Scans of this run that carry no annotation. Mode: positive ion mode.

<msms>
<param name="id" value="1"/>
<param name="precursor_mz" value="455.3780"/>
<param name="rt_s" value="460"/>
<moz>191.1800 189.1602 187.1475 235.1690 145.1004 201.1612 95.0863 175.1518 437.3344 177.1638 301.2051 161.1286 135.0794 171.1178</moz>
<height>100 96 92 77 76 73 72 69 64 54 52 51 49 47</height>
</msms>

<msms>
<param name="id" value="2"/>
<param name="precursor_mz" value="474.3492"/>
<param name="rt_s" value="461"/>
<moz>196.0602 178.0499 160.0392 197.0637 134.0588 179.0520</moz>
<height>100 54 13 10 9 5</height>
</msms>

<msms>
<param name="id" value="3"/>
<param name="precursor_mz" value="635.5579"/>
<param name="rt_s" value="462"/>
<moz>321.2412 337.2715 322.2448 338.2795 575.3422 321.1919 323.2464 351.2259 231.0871</moz>
<height>100 36 19 10 8 6 5 5 4</height>
</msms>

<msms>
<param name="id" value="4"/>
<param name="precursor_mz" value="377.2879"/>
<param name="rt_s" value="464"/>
<moz>98.9761 199.0432 187.0299 317.2668 109.0981 139.0823 122.1064 104.9138 262.1336 309.1789</moz>
<height>100 70 55 55 50 48 47 45 44 44</height>
</msms>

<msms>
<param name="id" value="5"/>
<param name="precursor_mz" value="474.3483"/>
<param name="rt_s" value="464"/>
<moz>196.0604 178.0497 160.0391 197.0638 134.0597 179.0529 153.0415 132.0450</moz>
<height>100 62 15 10 10 6 5 4</height>
</msms>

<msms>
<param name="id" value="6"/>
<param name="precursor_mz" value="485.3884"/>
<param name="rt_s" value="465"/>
<moz>321.2756 322.2784 316.2949 483.3410 188.0735</moz>
<height>100 22 7 5 4</height>
</msms>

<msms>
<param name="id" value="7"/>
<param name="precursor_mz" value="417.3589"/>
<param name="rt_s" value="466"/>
<moz>137.0588 165.0905 177.0882 138.0643 191.1062 205.1213 109.0648 151.0780 137.1317 178.0975 163.0735</moz>
<height>100 19 14 13 10 7 6 5 5 5 4</height>
</msms>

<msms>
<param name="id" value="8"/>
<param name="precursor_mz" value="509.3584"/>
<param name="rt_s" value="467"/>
<moz>245.0478 165.0911 205.1214 285.0786 246.0486 247.0388 206.1252 187.1078 213.1622 166.0955 286.0813 159.0770 204.1142 201.1262</moz>
<height>100 75 47 32 15 10 10 8 7 6 6 5 5 4</height>
</msms>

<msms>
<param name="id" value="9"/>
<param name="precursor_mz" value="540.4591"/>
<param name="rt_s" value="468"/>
<moz>340.3201 283.2635 341.3218 123.1156 284.2645 300.2882 102.0913 366.3335 184.0757 104.1073</moz>
<height>100 44 20 15 10 9 8 7 7 5</height>
</msms>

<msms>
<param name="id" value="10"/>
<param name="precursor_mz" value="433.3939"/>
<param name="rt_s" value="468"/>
<moz>151.0750 191.1055 152.0777 137.0592 177.0890 205.1222 217.1210</moz>
<height>100 19 14 9 9 9 7</height>
</msms>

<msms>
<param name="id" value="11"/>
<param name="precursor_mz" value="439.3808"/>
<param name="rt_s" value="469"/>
<moz>203.1780 133.1033 165.0899 163.1463 437.2932 245.1963 95.0854 421.3539 215.1796 185.1323 175.1398 377.2626 159.1184 377.1966</moz>
<height>100 89 79 77 76 68 65 62 60 58 51 48 47 46</height>
</msms>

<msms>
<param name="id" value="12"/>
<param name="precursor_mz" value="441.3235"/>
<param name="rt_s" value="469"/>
<moz>165.0891 147.1190 173.1317 133.0993 161.1318 145.0994 174.1348 201.1609 151.0778 98.9756 317.1911 135.1127 85.0251 109.1000</moz>
<height>100 54 46 34 29 27 26 25 24 24 24 22 21 21</height>
</msms>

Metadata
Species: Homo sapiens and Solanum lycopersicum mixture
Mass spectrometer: maXis
Preparation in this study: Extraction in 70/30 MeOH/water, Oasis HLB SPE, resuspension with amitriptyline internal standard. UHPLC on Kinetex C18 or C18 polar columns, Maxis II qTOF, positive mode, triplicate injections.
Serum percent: 25
Material: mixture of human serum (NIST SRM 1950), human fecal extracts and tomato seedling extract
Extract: 70/30 methanol/water, SPE Oasis HLB
Study: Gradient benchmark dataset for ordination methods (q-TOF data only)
